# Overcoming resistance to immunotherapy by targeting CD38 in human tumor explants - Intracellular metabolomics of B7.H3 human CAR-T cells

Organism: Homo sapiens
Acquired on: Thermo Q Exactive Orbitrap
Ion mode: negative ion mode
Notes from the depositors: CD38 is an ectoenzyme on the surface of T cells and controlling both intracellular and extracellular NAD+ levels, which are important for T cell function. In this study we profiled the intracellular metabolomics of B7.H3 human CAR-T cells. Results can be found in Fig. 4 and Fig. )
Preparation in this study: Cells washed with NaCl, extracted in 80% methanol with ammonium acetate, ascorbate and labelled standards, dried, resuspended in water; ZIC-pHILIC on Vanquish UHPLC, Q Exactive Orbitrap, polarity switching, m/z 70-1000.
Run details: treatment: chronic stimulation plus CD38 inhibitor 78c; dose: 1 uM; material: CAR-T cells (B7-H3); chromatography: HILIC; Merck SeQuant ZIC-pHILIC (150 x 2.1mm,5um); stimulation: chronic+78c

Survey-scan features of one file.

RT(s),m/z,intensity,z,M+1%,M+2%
176,120.056,4.7e5,-,-,-
176,107.025,4.4e5,-,-,-
176,177.078,4.4e5,-,-,-
176,147.067,4.2e5,-,-,-
176,187.062,4.2e5,-,-,-
176,164.046,4.1e5,-,-,-
176,125.035,4.1e5,-,-,-
176,149.046,4.0e5,-,-,-
176,124.051,3.9e5,-,-,-
176,216.089,3.9e5,-,-,-
176,130.041,3.9e5,-,-,-
176,186.078,3.9e5,-,-,-
176,198.078,3.6e5,-,-,-
176,155.046,3.6e5,-,-,-
176,166.062,3.6e5,-,-,-
176,150.031,3.5e5,-,-,-
176,178.062,3.5e5,-,-,-
176,95.025,3.5e5,-,-,-
176,191.057,3.4e5,-,-,-
176,214.073,3.3e5,-,-,-
176,173.047,3.3e5,-,-,-
176,205.073,3.2e5,-,-,-
176,172.062,3.2e5,-,-,-
176,238.035,3.1e5,-,-,-
176,152.046,3.0e5,-,-,-
176,228.089,3.0e5,-,-,-
176,146.036,3.0e5,-,-,-
176,173.083,2.9e5,-,-,-
176,176.046,2.9e5,-,-,-
176,111.020,2.7e5,-,-,-
176,133.041,2.7e5,-,-,-
176,200.093,2.6e5,-,-,-
176,203.057,2.6e5,-,-,-
176,158.036,2.6e5,-,-,-
176,190.062,2.5e5,-,-,-
176,144.056,2.5e5,-,-,-
176,247.045,2.5e5,-,-,-
176,201.078,2.5e5,-,-,-
176,162.031,2.4e5,-,-,-
176,138.067,2.4e5,-,-,-
176,136.040,2.4e5,-,-,-
176,177.041,2.3e5,-,-,-
176,135.020,2.3e5,-,-,-
176,199.072,2.2e5,-,-,-
176,108.056,2.2e5,-,-,-
176,241.083,2.0e5,-,-,-
176,255.099,2.0e5,-,-,-
176,210.078,2.0e5,-,-,-
176,225.088,2.0e5,-,-,-
176,135.031,1.9e5,-,-,-
176,226.072,1.9e5,-,-,-
176,116.025,1.9e5,-,-,-
176,192.077,1.8e5,-,-,-
176,269.077,1.8e5,-,-,-
176,242.104,1.7e5,-,-,-
176,212.093,1.7e5,-,-,-
176,206.057,1.7e5,-,-,-
176,192.041,1.6e5,-,-,-
176,163.908,1.5e5,-,-,-
176,266.114,1.4e5,-,-,-
177,116.035,9.2e5,-,-,-
177,87.009,8.2e5,-,-,-
177,72.009,1.6e5,-,-,-
177,125.900,1.4e5,-,-,-
179,241.035,1.7e5,-,-,-
181,297.025,2.3e5,-,-,-
181,320.895,2.2e5,-,-,-
181,149.001,1.6e5,-,-,-
182,191.046,5.1e5,1,10,-
182,223.072,3.0e5,-,-,-
182,364.078,2.8e5,-,-,-
182,293.077,2.2e5,-,-,-
183,172.025,3.6e5,-,-,-
184,195.041,1.2e6,-,-,-
184,132.056,4.4e5,-,-,-
184,178.051,3.9e5,-,-,-
184,186.040,2.7e5,-,-,-
184,236.067,2.2e5,-,-,-
184,142.051,1.8e5,-,-,-
184,94.983,1.4e5,-,-,-
188,297.072,1.4e5,-,-,-
189,139.051,6.3e5,-,-,-
189,205.035,5.4e5,1,8,-
189,279.062,3.0e5,-,-,-
189,307.057,1.4e5,-,-,-
190,253.046,8.9e5,-,-,-
190,181.025,2.5e5,-,-,-
190,249.051,1.4e5,-,-,-
192,210.060,2.4e5,-,-,-
193,161.045,5.7e5,-,-,-
193,256.046,3.7e5,-,-,-
193,298.913,3.5e5,-,-,-
193,251.067,1.5e5,-,-,-
193,125.900,1.4e5,-,-,-
194,132.056,9.0e5,-,-,-
194,145.052,8.1e5,-,-,-
194,148.051,6.8e5,-,-,-
194,136.051,6.5e5,-,-,-
194,121.052,6.4e5,-,-,-
194,214.035,6.0e5,1,11,-
